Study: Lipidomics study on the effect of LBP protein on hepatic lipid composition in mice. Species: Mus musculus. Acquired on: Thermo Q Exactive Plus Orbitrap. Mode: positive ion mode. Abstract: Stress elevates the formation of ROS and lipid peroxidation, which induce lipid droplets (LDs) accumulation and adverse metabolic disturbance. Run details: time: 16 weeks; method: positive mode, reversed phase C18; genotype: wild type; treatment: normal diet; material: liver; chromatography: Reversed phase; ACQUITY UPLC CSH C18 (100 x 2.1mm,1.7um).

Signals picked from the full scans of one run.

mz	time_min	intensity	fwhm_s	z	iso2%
262.0515	20.24	3.0e5	130	-	-
243.0205	20.24	2.8e5	131	-	-
428.9209	20.24	6.9e4	22	-	-
293.1758	20.24	6.8e4	6	-	-
428.9567	20.24	6.1e4	12	-	-
373.3117	20.24	5.9e4	11	-	-
925.7492	20.26	8.9e4	71	-	-
532.8337	20.26	8.4e4	10	-	-
283.1766	20.26	7.2e4	25	-	-
273.2072	20.26	6.0e4	14	-	-
413.2682	20.28	2.2e5	96	-	-
210.0808	20.28	1.9e5	22	-	-
232.0626	20.28	1.5e5	21	-	-
420.9907	20.28	1.1e5	86	-	-
301.5415	20.28	8.6e4	14	-	-
1664.4998	20.28	6.8e4	5	1	-
909.7906	20.28	6.1e4	8	-	-
243.1965	20.28	5.9e4	14	-	-
393.1022	20.30	1.4e5	37	-	-
427.8063	20.30	7.2e4	25	-	-
464.8458	20.30	7.1e4	12	-	-
352.2482	20.30	5.6e4	15	-	-
310.0100	20.33	2.4e5	65	-	-
335.8701	20.33	1.1e5	41	-	-
423.0661	20.33	7.3e4	11	-	-
260.1506	20.33	6.3e4	36	-	-
1056.3012	20.33	5.7e4	12	-	-
277.9115	20.35	3.9e5	43	1	-
476.3090	20.35	2.1e5	21	-	-
432.2826	20.35	1.8e5	25	-	-
485.3619	20.35	1.0e5	22	-	-
305.1588	20.35	9.8e4	28	-	-
403.8582	20.35	9.8e4	12	-	-
306.9744	20.35	8.2e4	11	-	-
702.5403	20.35	6.5e4	11	-	-
414.2717	20.35	5.6e4	18	-	-
875.7401	20.37	2.2e5	15	-	-
520.3356	20.37	2.0e5	18	-	-
564.3620	20.37	1.9e5	18	-	-
228.2699	20.37	1.7e5	32	-	-
388.2558	20.37	1.5e5	132	-	-
608.3892	20.37	1.5e5	24	-	-
261.1324	20.37	1.2e5	69	-	-
208.1344	20.37	5.9e4	14	-	-
295.9580	20.40	6.3e5	29	1	-
845.7044	20.40	4.1e5	15	1	22
902.7704	20.40	3.3e5	15	1	-
899.7512	20.40	2.9e5	19	1	-
871.7199	20.40	1.8e5	15	1	-
363.9457	20.42	2.6e5	22	-	-
312.8901	20.42	1.7e5	11	-	-
927.7829	20.42	6.6e4	7	-	-
345.8992	20.44	5.8e5	33	1	-
216.9240	20.44	4.8e5	25	-	-
218.9210	20.44	1.6e5	24	-	-
433.0954	20.44	1.4e5	22	-	-
278.8947	20.44	9.2e4	15	-	-
314.8868	20.44	8.4e4	20	-	-
471.8463	20.44	8.1e4	15	-	-
345.9406	20.44	7.4e4	11	-	-
448.8658	20.44	7.3e4	24	-	-
539.8341	20.44	6.1e4	15	-	-
381.0814	20.44	6.1e4	10	-	-
615.4610	20.44	5.7e4	8	-	-
352.8993	20.47	2.3e5	26	-	-
308.8599	20.47	1.7e5	24	-	-
243.9430	20.47	1.0e5	28	-	-
410.8585	20.47	7.1e4	13	-	-
681.4970	20.47	5.8e4	13	-	-
567.9120	20.47	5.6e4	8	-	-
652.4161	20.49	1.1e5	24	-	-
281.9060	20.49	7.4e4	32	-	-
580.8109	20.49	6.8e4	21	-	-
431.9340	20.51	1.7e5	22	-	-
447.9070	20.51	1.1e5	25	-	-
445.9858	20.51	9.5e4	22	-	-
303.8993	20.51	7.4e4	39	-	-
417.8817	20.51	7.3e4	24	-	-
444.8355	20.51	6.6e4	19	-	-
696.4425	20.51	6.4e4	13	-	-
488.3619	20.51	6.2e4	10	-	-
546.8339	20.51	5.6e4	7	-	-
420.8873	20.54	3.9e5	24	-	-
413.8872	20.54	3.6e5	33	-	-
270.9792	20.54	8.5e4	28	-	-
354.8963	20.54	8.3e4	28	-	-
558.8609	20.54	8.3e4	21	-	-
439.8748	20.54	6.6e4	15	-	-
422.8843	20.56	1.2e5	25	-	-
753.8266	20.56	9.9e4	19	-	-
896.8033	20.56	8.8e4	16	-	-
626.8490	20.56	7.6e4	19	-	-
583.8837	20.56	6.8e4	16	-	-
232.1169	20.58	3.4e5	37	1	-
488.8755	20.58	3.1e5	24	-	-
906.8308	20.58	2.9e5	17	-	-
556.8635	20.58	2.9e5	22	-	-
549.8632	20.58	2.8e5	26	-	-
624.8520	20.58	2.4e5	21	-	-
692.8394	20.58	1.7e5	21	-	-
